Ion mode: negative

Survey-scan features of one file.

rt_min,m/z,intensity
2.49,102.947,1.3e1
2.50,305.071,5.1e0
2.52,611.151,3.1e1
2.52,125.026,1.0e1
2.53,466.054,2.8e1
2.54,387.009,2.0e1
2.56,440.052,4.0e1
2.56,147.046,3.8e1
2.56,178.981,8.1e0
2.56,441.047,7.2e0
2.56,369.112,6.1e0
2.57,176.036,2.3e1
2.57,165.081,1.1e1
2.58,114.056,1.0e1
2.59,467.043,1.0e1
2.60,367.112,1.3e1
2.61,206.973,6.8e0
2.62,156.897,5.3e0
2.64,156.068,1.5e1
2.65,114.058,2.8e1
2.65,463.056,2.7e1
2.66,470.942,1.2e1
2.66,153.020,3.1e1
2.66,611.151,2.9e1
2.66,358.030,1.7e1
2.67,317.079,3.5e1
2.67,152.012,2.9e1
2.67,480.059,2.5e1
2.67,183.017,1.4e1
2.68,101.023,1.1e1
2.68,113.025,9.1e0
2.69,452.061,4.4e1
2.69,468.045,3.0e1
2.69,453.048,9.1e0
2.69,470.969,7.1e0
2.71,102.951,1.5e1
2.71,406.025,1.3e1
2.71,146.084,1.9e1
2.72,242.063,1.3e1
2.72,112.981,5.1e0
2.74,611.136,2.6e1
2.74,103.921,1.0e1
2.74,515.215,7.1e0
2.75,611.145,2.1e1
2.77,279.958,3.1e1
2.77,374.048,2.8e1
2.77,1049.322,9.1e0
2.77,195.966,8.1e0
2.78,384.048,2.5e1
2.78,128.926,6.1e0
2.78,162.890,5.1e0
2.79,514.221,2.6e1
2.80,116.928,2.6e1
2.82,218.873,8.1e0
2.82,405.022,1.6e1
2.82,132.875,6.1e0
2.83,360.013,1.7e1
2.83,178.974,7.9e0
2.86,564.040,4.1e0
2.87,979.183,4.2e1
2.87,548.052,3.3e1
2.87,520.065,3.0e1
2.87,546.072,1.7e1
2.88,531.003,3.6e1
2.88,580.002,2.2e1
2.91,162.987,1.1e1
2.92,613.148,6.1e0
2.93,600.066,1.8e1
2.93,102.949,1.5e1
2.93,162.901,8.1e0
2.94,173.870,7.1e0
2.95,500.027,1.3e1
2.95,262.860,7.1e0
2.97,781.125,1.6e1
2.97,144.048,1.3e1
2.97,601.910,1.1e1
2.97,830.042,9.4e0
2.97,100.934,5.1e0
3.00,206.972,9.1e0
3.02,112.985,5.1e0
3.03,479.078,1.4e1
3.04,429.144,2.3e1
3.04,374.038,1.0e1
3.04,474.170,6.7e0
3.04,163.037,5.1e0
3.04,456.185,1.2e1
3.04,134.988,9.4e0
3.05,480.073,1.1e1
3.05,405.127,7.1e0
3.05,469.790,4.1e0
3.07,162.985,9.1e0
3.08,456.979,4.1e0
3.10,408.044,3.8e1
3.10,118.999,5.1e0
3.10,401.795,3.0e0
3.12,115.926,5.1e0
3.13,306.079,2.9e1
3.15,116.931,1.9e1
3.17,565.073,6.1e0
3.20,611.140,1.5e1
3.20,387.081,9.1e0
3.20,134.986,1.0e1
3.21,223.068,1.6e1
3.21,152.900,8.1e0
3.22,500.150,1.5e1
3.23,135.046,1.8e1
3.23,116.053,1.4e1
3.23,399.112,7.7e0
3.26,103.918,1.3e1
3.27,475.148,3.6e1
3.27,100.935,6.1e0
3.27,117.929,6.1e0
3.28,507.194,8.5e0
3.29,162.988,8.6e0
3.30,217.869,4.1e0
3.31,145.931,1.1e1
3.31,785.168,9.1e0
3.31,118.993,6.9e0
3.31,611.147,1.3e1
3.31,151.917,4.1e0
3.33,112.985,4.1e0
3.34,134.988,1.0e1
3.34,174.878,6.1e0
3.38,344.904,1.7e1
3.39,980.129,3.5e1
3.39,152.900,2.3e1
3.39,386.052,1.4e1
3.40,963.142,3.1e1
3.40,461.045,2.7e1
3.40,195.033,1.9e1
3.40,332.007,1.4e1
3.41,464.055,3.8e1
3.41,703.067,2.7e1
3.41,1027.163,2.3e1
3.41,1047.996,1.9e1
3.41,926.180,1.7e1
3.42,465.058,3.9e1
3.42,152.897,2.9e1
3.42,448.572,2.6e1
3.42,721.009,2.6e1
3.42,1046.002,2.4e1
3.42,482.061,1.9e1
3.42,467.033,1.8e1
3.42,644.006,1.5e1
3.42,517.990,3.5e1
3.42,247.840,2.7e1
3.42,311.930,2.5e1
3.42,489.019,2.4e1
3.42,562.074,1.1e1
3.43,499.975,3.4e1
3.43,543.967,1.5e1
3.44,519.999,8.3e0
3.45,785.148,1.5e1
3.46,784.160,2.8e1
3.48,103.920,1.0e1
3.48,786.150,6.1e0
3.48,277.075,2.3e1
3.48,1056.359,4.3e0
3.50,161.045,9.1e0
3.51,295.091,7.1e0
3.52,452.063,1.4e1
3.53,433.207,4.3e1
3.53,1019.374,1.9e1
3.53,173.881,6.1e0
3.53,262.862,7.1e0
3.54,385.117,4.5e1
3.55,206.979,1.5e1
3.55,265.079,1.2e1
3.56,567.208,1.0e1
3.57,103.920,1.0e1
3.59,372.051,2.4e1
3.59,784.134,2.4e1
3.59,449.208,2.0e1
3.59,100.929,6.1e0
3.60,183.017,1.7e1
3.61,901.278,3.3e1
3.61,178.983,1.2e1
3.61,1377.455,8.1e0
3.62,116.928,2.5e1
3.64,160.896,3.0e0
3.64,306.081,8.1e0
3.64,386.064,4.1e0
3.65,784.166,2.2e1
3.66,173.870,9.7e0
3.66,117.932,5.8e0
3.66,115.924,5.1e0
3.67,371.107,1.8e1
3.67,293.120,1.5e1
3.68,581.181,2.3e1
3.68,103.923,1.3e1
3.69,510.094,3.6e1
3.70,232.053,1.3e1
3.71,494.107,2.1e1
3.71,102.949,2.0e1
3.73,115.918,6.6e0
3.75,794.136,2.8e1
3.75,751.190,5.1e0
3.75,803.196,3.1e1
3.75,809.172,2.1e1
3.75,545.139,1.2e1
